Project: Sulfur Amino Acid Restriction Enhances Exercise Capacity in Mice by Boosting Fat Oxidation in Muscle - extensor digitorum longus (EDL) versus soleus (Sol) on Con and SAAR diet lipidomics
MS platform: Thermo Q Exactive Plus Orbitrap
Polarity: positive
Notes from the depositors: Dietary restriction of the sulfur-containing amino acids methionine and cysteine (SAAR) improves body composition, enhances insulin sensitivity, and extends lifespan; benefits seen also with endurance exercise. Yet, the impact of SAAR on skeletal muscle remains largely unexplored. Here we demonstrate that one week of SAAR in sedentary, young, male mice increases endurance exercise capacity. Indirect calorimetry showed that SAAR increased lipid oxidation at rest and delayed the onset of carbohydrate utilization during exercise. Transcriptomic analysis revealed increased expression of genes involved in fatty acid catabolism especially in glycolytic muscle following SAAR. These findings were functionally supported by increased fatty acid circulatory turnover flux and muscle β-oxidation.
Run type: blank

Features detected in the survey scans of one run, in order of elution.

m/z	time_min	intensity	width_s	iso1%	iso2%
260.222	5.64	3.6e4	9	-	-
290.948	5.64	2.9e4	8	-	-
403.244	5.66	1.6e5	36	-	-
318.264	5.71	1.3e5	33	-	-
301.198	5.76	6.0e4	15	-	-
370.259	5.79	1.3e5	20	-	-
364.196	5.79	8.3e4	24	-	-
369.188	5.91	6.1e4	36	-	-
556.892	5.91	6.0e4	12	-	-
425.214	5.94	1.8e5	68	-	-
510.291	5.94	1.3e5	49	-	-
341.157	5.94	9.2e4	56	-	-
399.198	5.94	7.7e4	33	-	-
261.109	5.96	1.5e5	21	-	-
323.146	5.96	6.6e4	42	-	-
390.212	5.99	8.7e4	53	-	-
400.181	5.99	5.1e4	15	-	-
486.270	5.99	4.0e4	19	-	-
627.298	6.01	5.5e4	22	-	-
362.181	6.03	6.3e4	12	-	-
527.246	6.03	5.9e4	28	-	-
437.214	6.03	5.8e4	28	-	-
400.233	6.03	5.3e4	37	-	-
551.363	6.03	5.0e4	21	-	-
452.285	6.03	4.8e4	19	-	-
394.243	6.03	4.5e4	24	-	-
514.301	6.06	1.4e5	57	-	-
533.884	6.06	1.4e5	35	-	-
483.256	6.06	1.3e5	32	-	-
553.894	6.06	1.2e5	6	-	-
381.188	6.06	8.2e4	47	-	-
377.196	6.06	7.4e4	30	-	-
535.367	6.06	6.5e4	28	-	-
311.146	6.06	5.3e4	27	-	-
603.358	6.06	4.6e4	7	-	-
423.198	6.08	9.2e4	38	-	-
397.183	6.08	8.3e4	49	-	-
453.209	6.08	7.9e4	30	-	-
414.248	6.08	6.9e4	43	-	-
573.288	6.08	5.2e4	22	-	-
412.305	6.08	5.1e4	10	-	-
427.231	6.08	4.6e4	21	-	-
386.253	6.11	1.9e5	54	-	-
439.230	6.11	8.9e4	63	-	-
470.274	6.11	8.9e4	43	-	-
481.240	6.11	8.8e4	72	-	-
332.206	6.11	8.3e4	24	-	-
569.293	6.11	6.9e4	43	-	-
513.267	6.11	6.8e4	40	-	-
493.283	6.11	5.1e4	25	-	-
606.312	6.11	4.9e4	9	-	-
596.328	6.11	4.5e4	28	-	-
564.301	6.13	2.4e5	38	24	-
419.238	6.13	1.7e5	12	-	-
345.190	6.13	7.0e4	22	-	-
358.177	6.13	6.9e4	36	-	-
485.199	6.13	6.2e4	13	-	-
416.264	6.16	2.3e5	69	-	-
522.291	6.16	1.7e5	75	-	-
520.275	6.16	9.5e4	59	-	-
610.343	6.16	8.5e4	43	-	-
383.204	6.16	7.1e4	55	-	-
467.225	6.16	6.6e4	28	-	-
605.327	6.16	6.4e4	13	-	-
567.311	6.16	6.4e4	12	-	-
457.241	6.16	6.0e4	33	-	-
541.298	6.16	5.8e4	22	-	-
339.216	6.16	5.4e4	18	-	-
526.285	6.18	2.3e5	21	-	-
530.332	6.18	2.3e5	84	-	-
383.167	6.18	1.6e5	18	-	-
474.270	6.18	1.5e5	69	-	-
360.237	6.18	1.2e5	100	-	-
466.265	6.18	1.1e5	47	-	-
463.309	6.18	9.1e4	26	-	-
455.225	6.18	8.4e4	47	-	-
422.238	6.18	7.4e4	40	-	-
463.217	6.18	7.3e4	30	-	-
428.264	6.18	6.9e4	43	-	-
344.243	6.18	6.7e4	47	-	-
438.269	6.18	6.6e4	21	-	-
541.262	6.18	6.4e4	22	-	-
650.338	6.18	5.6e4	28	-	-
611.303	6.18	5.3e4	12	-	-
490.265	6.21	1.7e5	62	-	-
506.259	6.21	1.4e5	29	-	-
724.338	6.21	1.1e5	25	-	-
582.348	6.21	1.0e5	37	-	-
554.317	6.21	9.8e4	19	-	-
638.338	6.21	8.4e4	40	-	-
460.254	6.21	8.3e4	59	-	-
409.219	6.21	7.8e4	52	-	-
466.301	6.21	7.5e4	35	-	-
495.256	6.21	7.1e4	34	-	-
545.351	6.21	5.1e4	7	-	-
571.236	6.23	9.4e4	29	-	-
531.241	6.23	8.6e4	19	-	-
556.405	6.23	7.6e4	19	-	-
609.368	6.23	7.4e4	32	-	-
511.251	6.23	7.1e4	43	-	-
